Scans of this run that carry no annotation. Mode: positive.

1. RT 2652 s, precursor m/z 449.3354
major [over 25%]: 433.367, 430.766, 421.663, 417.656, 393.455, 123.114. minor [up to 25%]: 420.946, 419.736, 415.481, 414.446, 405.444, 385.733, 373.736, 335.354, 97.117.

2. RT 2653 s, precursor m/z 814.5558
major [over 25%]: 796.901, 740.757, 629.763. minor [up to 25%]: 797.857, 783.387, 778.967, 756.851, 755.658, 739.863, 729.745, 727.739, 673.879, 607.788, 507.559, 489.500, 463.350, 433.374, 184.132.

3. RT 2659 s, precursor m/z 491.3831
major [over 25%]: 483.112, 472.553, 460.658, 435.464, 434.524, 415.450, 407.444, 403.465, 389.438, 351.423, 305.321, 193.247, 151.114, 123.149, 109.137. minor [up to 25%]: 346.411, 337.392, 165.152.

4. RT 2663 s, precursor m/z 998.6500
major [over 25%]: 981.060, 878.806. minor [up to 25%]: 980.251, 957.904, 940.909, 914.498, 913.717, 912.600, 866.907, 853.807, 836.881, 818.886, 645.450, 644.502, 643.468, 618.499, 512.890, 492.762.

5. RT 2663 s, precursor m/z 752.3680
major [over 25%]: 184.073. minor [up to 25%]: 665.409, 569.451, 487.971, 345.688, 315.220, 227.199, 185.077, 115.075, 106.909, 103.039, 100.040.

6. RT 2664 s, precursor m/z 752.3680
major [over 25%]: 735.801, 734.795, 733.788, 693.742, 665.726, 653.771, 184.129. minor [up to 25%]: 719.866, 716.811, 710.538, 709.750, 667.543, 654.859, 637.782, 627.738, 611.788, 441.426, 390.481.

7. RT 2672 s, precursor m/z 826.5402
major [over 25%]: 808.894, 767.863, 739.763, 641.778, 184.182. minor [up to 25%]: 809.831, 801.268, 799.519, 783.746, 777.662, 775.917, 769.080, 766.980, 741.822, 725.814, 693.520, 685.751, 684.953.

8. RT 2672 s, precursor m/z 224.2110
major [over 25%]: 206.215, 167.204. minor [up to 25%]: 208.198, 183.124, 178.086, 168.093, 163.198, 153.200, 142.165, 140.024, 100.123, 98.065.

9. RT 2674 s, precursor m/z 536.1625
major [over 25%]: 415.035, 344.975, 299.061, 281.050, 149.044. minor [up to 25%]: 359.027, 355.069, 341.016, 326.965, 239.095, 225.042, 223.063, 221.083, 167.055, 123.116, 121.101, 109.101, 95.085.

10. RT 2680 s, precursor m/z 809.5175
major [over 25%]: 283.262, 184.073, 146.981. minor [up to 25%]: 724.487, 668.520, 665.407, 626.520, 614.985, 604.531, 541.418, 466.376, 311.295, 284.265, 256.232, 255.230, 227.199, 185.076, 133.085.

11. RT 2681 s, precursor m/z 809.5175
major [over 25%]: 801.040, 791.877, 750.750, 724.706. minor [up to 25%]: 792.818, 779.263, 751.707, 749.788, 735.714, 712.037, 668.708, 626.777, 624.714, 562.013, 545.516, 499.423, 481.336, 453.392.

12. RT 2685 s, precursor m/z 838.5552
major [over 25%]: 838.562, 207.997, 184.072. minor [up to 25%]: 655.491, 631.558, 608.981, 488.383, 484.048, 371.932, 328.140, 283.261, 255.231, 227.200, 178.139, 167.077, 120.966, 115.155, 106.909.

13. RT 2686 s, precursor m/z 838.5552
major [over 25%]: 821.906, 820.821, 780.848, 779.890, 751.824, 653.870. minor [up to 25%]: 824.036, 804.509, 778.838, 777.799, 764.143, 761.944, 753.846, 708.612, 679.138, 461.533, 208.176, 184.155.

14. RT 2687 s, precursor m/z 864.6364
major [over 25%]: 847.874, 256.032, 227.931. minor [up to 25%]: 848.568, 846.932, 805.863, 665.755, 593.793, 559.619, 531.594, 515.524, 497.593, 487.503, 485.409, 443.494, 427.491, 425.485, 359.408.

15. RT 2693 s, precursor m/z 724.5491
major [over 25%]: 665.602, 390.405, 184.102. minor [up to 25%]: 707.698, 706.669, 681.682, 666.573, 626.670, 625.811, 599.831, 583.702, 541.595, 458.368, 391.157, 386.370, 364.390, 335.340, 184.830.

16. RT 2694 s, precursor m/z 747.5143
major [over 25%]: 184.073. minor [up to 25%]: 688.461, 564.466, 563.463, 463.218, 185.076, 125.000.

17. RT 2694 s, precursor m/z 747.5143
major [over 25%]: 729.795, 688.691, 184.118. minor [up to 25%]: 730.821, 704.807, 703.855, 689.660, 687.696, 649.837, 623.712, 606.870, 564.766, 563.770, 562.767, 548.634, 463.497, 353.377, 185.059.

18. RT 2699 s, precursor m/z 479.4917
major [over 25%]: 460.843, 443.663, 422.738, 420.760. minor [up to 25%]: 459.783, 432.661, 404.238, 402.759, 391.654, 351.334, 349.418, 308.704, 279.341, 207.233, 195.196, 141.179, 137.122.

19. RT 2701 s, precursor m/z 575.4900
major [over 25%]: 557.642, 315.387. minor [up to 25%]: 558.548, 556.731, 539.715, 531.911, 529.870, 519.553, 517.673, 515.624, 476.748, 339.388, 322.389, 235.283, 218.257, 217.266, 177.170, 135.138.

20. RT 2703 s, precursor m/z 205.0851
major [over 25%]: 187.236, 163.110, 149.130. minor [up to 25%]: 189.774, 188.861, 188.180, 178.089, 176.939, 163.986, 161.172, 156.913, 145.117, 135.110, 130.052, 121.106, 109.143, 104.141.

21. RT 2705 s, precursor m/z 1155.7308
major [over 25%]: 1123.845, 1111.830, 1096.950, 962.818, 883.726, 870.112, 853.682, 849.854, 814.828, 807.818, 710.904, 709.006, 703.220, 588.530, 560.039, 547.258, 520.527. minor [up to 25%]: 1038.823.

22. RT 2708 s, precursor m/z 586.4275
major [over 25%]: 432.035, 342.327, 341.321, 337.391, 323.225, 104.129.

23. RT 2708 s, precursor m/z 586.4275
major [over 25%]: 569.542, 568.722, 568.024, 530.523. minor [up to 25%]: 577.862, 554.784, 550.788, 544.607, 542.690, 541.647, 529.139, 526.726, 498.493, 496.366, 493.413, 470.692, 432.512, 211.161.

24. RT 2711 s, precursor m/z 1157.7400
major [over 25%]: 1141.139, 256.322, 255.304. minor [up to 25%]: 1145.717, 1140.343, 1122.993, 1105.509, 1097.741, 930.821, 886.925, 849.898, 692.812, 645.637, 585.717, 541.655, 428.391, 387.677, 284.300.

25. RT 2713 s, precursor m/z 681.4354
major [over 25%]: 663.768, 662.810, 569.633. minor [up to 25%]: 664.799, 636.833, 625.647, 624.714, 623.694, 622.730, 621.915, 620.817, 605.541, 555.481, 475.553, 425.334, 419.446, 363.413, 184.189.

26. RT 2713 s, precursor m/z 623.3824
major [over 25%]: 511.259, 455.197. minor [up to 25%]: 623.389, 567.322, 399.135.

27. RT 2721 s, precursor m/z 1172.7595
major [over 25%]: 1141.969, 1098.760, 904.004, 863.657, 624.518, 606.393, 578.841. minor [up to 25%]: 1155.188, 1113.040, 1066.761, 1060.140, 861.088, 836.725, 662.312, 609.720, 578.066, 445.271, 335.272.

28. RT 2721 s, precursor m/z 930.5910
major [over 25%]: 839.822, 549.681. minor [up to 25%]: 913.952, 912.924, 912.174, 889.447, 872.856, 870.750, 869.886, 838.754, 811.939, 809.793, 785.815, 783.568, 709.612, 604.797, 550.693, 509.606.

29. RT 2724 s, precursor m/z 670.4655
major [over 25%]: 625.590. minor [up to 25%]: 626.306, 607.642, 533.543, 519.553, 517.553, 515.540, 503.577, 501.552, 413.499, 341.219, 251.211.

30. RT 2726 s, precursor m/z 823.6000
major [over 25%]: 340.320. minor [up to 25%]: 823.603, 623.497, 422.398, 402.211, 367.258, 366.335, 324.216, 284.185, 283.262, 228.122, 202.107, 166.158, 162.076, 145.049, 123.116, 102.091.

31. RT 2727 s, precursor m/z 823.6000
major [over 25%]: 623.684. minor [up to 25%]: 805.784, 764.697, 723.792, 705.782, 649.794, 624.644, 583.656, 567.520, 524.580, 422.496, 402.328, 284.258, 283.353, 202.136.

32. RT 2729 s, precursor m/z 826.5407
major [over 25%]: 626.775, 184.086. minor [up to 25%]: 808.859, 770.736, 767.856, 736.906, 727.063, 683.693, 679.395, 641.766, 624.780, 623.724, 581.649, 572.406, 548.563, 544.583, 423.481, 311.328.

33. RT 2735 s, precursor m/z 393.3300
major [over 25%]: 374.659, 207.230, 155.159, 151.163, 113.083. minor [up to 25%]: 294.682.

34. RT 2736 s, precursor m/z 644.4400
major [over 25%]: 92.057, 91.054. minor [up to 25%]: 562.390, 550.668, 532.522, 492.324, 415.331, 414.333, 333.054, 309.279, 133.085, 130.057, 129.054, 112.047, 111.044, 105.033, 103.121, 93.061.

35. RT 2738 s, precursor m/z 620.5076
major [over 25%]: 603.556, 227.948. minor [up to 25%]: 604.392, 602.107, 575.525, 562.640, 560.673, 557.706, 544.739, 522.794, 403.425, 271.261.

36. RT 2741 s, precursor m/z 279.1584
major [over 25%]: 205.139. minor [up to 25%]: 222.134, 203.839, 149.108.

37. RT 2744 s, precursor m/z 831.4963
major [over 25%]: 571.631, 549.670, 283.094. minor [up to 25%]: 813.881, 646.727, 593.497, 589.698, 577.424, 265.141.

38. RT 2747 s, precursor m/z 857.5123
major [over 25%]: 597.678, 575.655, 283.118. minor [up to 25%]: 839.592, 672.825, 615.720, 603.522, 598.301, 576.401, 441.387, 265.098.

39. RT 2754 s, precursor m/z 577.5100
major [over 25%]: 502.691, 293.367, 247.299, 219.261, 135.172. minor [up to 25%]: 559.789, 558.814, 520.747, 503.669, 484.694, 239.199, 163.173, 136.168.

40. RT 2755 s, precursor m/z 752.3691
major [over 25%]: 184.168. minor [up to 25%]: 735.862, 734.868, 733.685, 719.793, 695.066, 693.615, 692.773, 691.829, 665.557, 654.765, 653.750, 611.832, 610.718, 568.822, 481.511, 390.424, 185.162.

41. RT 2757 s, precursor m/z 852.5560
major [over 25%]: 844.596, 834.838, 818.045, 816.796, 811.304, 798.799, 795.262, 765.765, 698.836, 678.154, 675.724, 657.960, 552.535, 495.197, 483.368. minor [up to 25%]: 775.921, 735.893, 667.951.

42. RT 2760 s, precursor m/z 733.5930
major [over 25%]: 715.733, 675.783, 592.865, 548.777, 184.176. minor [up to 25%]: 721.914, 716.719, 697.435, 688.143, 673.664, 657.771, 592.123, 574.850, 561.506, 549.769, 547.706, 496.734, 185.132.

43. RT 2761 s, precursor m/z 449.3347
major [over 25%]: 433.190, 432.458, 393.439, 392.749, 309.349, 191.242, 123.135, 109.138. minor [up to 25%]: 321.358, 281.205, 265.729, 163.164, 125.167.

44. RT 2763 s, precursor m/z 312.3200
major [over 25%]: 294.359, 252.272. minor [up to 25%]: 276.340, 269.312, 260.112, 238.301, 237.283, 234.271, 221.026, 206.248, 179.209, 170.201, 137.103, 111.138.

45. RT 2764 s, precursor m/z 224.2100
major [over 25%]: 167.212, 152.186, 138.157. minor [up to 25%]: 208.161, 207.225, 168.029, 164.177, 153.083, 150.073, 138.844, 124.980, 123.147.

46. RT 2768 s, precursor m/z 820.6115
major [over 25%]: 803.792, 227.251. minor [up to 25%]: 802.774, 621.670, 515.624, 487.470, 482.540, 481.489, 409.459, 228.114.

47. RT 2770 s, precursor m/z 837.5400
major [over 25%]: 819.847, 805.924, 763.798, 577.952, 499.460, 481.379. minor [up to 25%]: 820.821, 792.728, 781.624, 780.036, 778.893, 777.938, 761.815, 718.426, 697.800, 667.783, 573.401, 475.444.

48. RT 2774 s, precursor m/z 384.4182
major [over 25%]: 336.793, 213.172, 103.119. minor [up to 25%]: 368.352, 354.698, 352.364, 349.850, 340.202, 338.715, 329.314, 326.890, 300.718, 300.011, 286.236, 214.258, 162.120, 126.922, 104.118.

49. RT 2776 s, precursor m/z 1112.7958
major [over 25%]: 283.262, 255.231, 227.200. minor [up to 25%]: 155.070, 133.086, 111.043, 99.044.

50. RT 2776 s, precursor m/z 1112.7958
major [over 25%]: 283.350, 255.304. minor [up to 25%]: 1096.197, 1095.405, 913.931, 869.901, 841.850, 813.970, 587.616, 543.711, 531.654, 487.590, 415.452, 256.119, 227.261.

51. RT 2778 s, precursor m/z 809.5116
major [over 25%]: 791.908, 750.824, 668.854, 624.742, 184.113. minor [up to 25%]: 800.640, 792.823, 756.897, 751.916, 749.737, 745.779, 724.814, 697.718, 623.891, 563.856, 549.816, 542.644, 499.445.

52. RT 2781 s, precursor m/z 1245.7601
major [over 25%]: 1218.248, 1210.508, 1197.580, 1140.565, 1132.238, 1116.069, 1104.293, 1043.103, 1003.569, 880.093, 678.765. minor [up to 25%]: 1202.499, 1088.585, 1037.439, 918.220, 878.823, 717.795, 241.286.

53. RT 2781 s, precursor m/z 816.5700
major [over 25%]: 264.268, 184.073. minor [up to 25%]: 803.989, 639.337, 601.675, 549.149, 492.472, 428.890, 367.866, 282.279, 252.268, 223.866, 185.078, 156.864, 155.044, 151.873, 138.024, 95.083.

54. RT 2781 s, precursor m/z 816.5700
major [over 25%]: 799.899, 798.753, 631.873, 492.696. minor [up to 25%]: 783.447, 780.971, 757.938, 729.779, 675.841, 672.338, 654.808, 599.804, 476.669, 463.485, 462.710, 461.423, 283.245, 184.205.

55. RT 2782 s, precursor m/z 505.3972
major [over 25%]: 496.874, 489.357, 488.547, 477.730, 475.800, 473.663, 459.707, 449.500, 447.680, 446.505, 417.358, 403.664, 379.414, 283.142. minor [up to 25%]: 463.693, 461.756, 460.843, 405.670.

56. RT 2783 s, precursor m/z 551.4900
major [over 25%]: 315.390, 314.381. minor [up to 25%]: 533.647, 532.685, 495.456, 476.693, 312.369, 311.381, 266.303, 265.324, 240.276, 239.248, 238.264, 237.255, 211.256, 210.237, 135.143, 121.141.

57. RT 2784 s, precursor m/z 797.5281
major [over 25%]: 779.779, 461.498, 460.406, 459.399, 458.482, 457.339, 361.388, 339.383. minor [up to 25%]: 780.827, 761.806, 738.775, 723.670, 699.874, 695.802, 685.904, 643.607, 625.733, 306.067.

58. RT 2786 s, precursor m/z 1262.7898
major [over 25%]: 1259.332, 1245.296, 1228.460, 1199.109, 1178.186, 1152.114, 1123.600, 1100.790, 1090.811, 985.213, 972.031, 953.651, 896.641, 895.594, 688.860, 681.254. minor [up to 25%]: 1200.087, 620.790.

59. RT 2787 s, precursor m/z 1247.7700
major [over 25%]: 1230.370, 1216.249, 1172.036, 1134.399, 1119.673, 1050.679, 1045.052, 1044.428, 882.900, 826.831, 587.858, 555.448, 524.120, 291.179. minor [up to 25%]: 1229.297, 957.235, 724.632, 362.345.

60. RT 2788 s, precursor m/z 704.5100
major [over 25%]: 185.076, 184.073. minor [up to 25%]: 186.077, 124.999.

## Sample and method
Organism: Homo sapiens
Mass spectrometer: LTQ Orbitrap Velos
Material: primary human airway epithelial cells
Treatment: icMERS-CoV infection
Time: 36 h
Method: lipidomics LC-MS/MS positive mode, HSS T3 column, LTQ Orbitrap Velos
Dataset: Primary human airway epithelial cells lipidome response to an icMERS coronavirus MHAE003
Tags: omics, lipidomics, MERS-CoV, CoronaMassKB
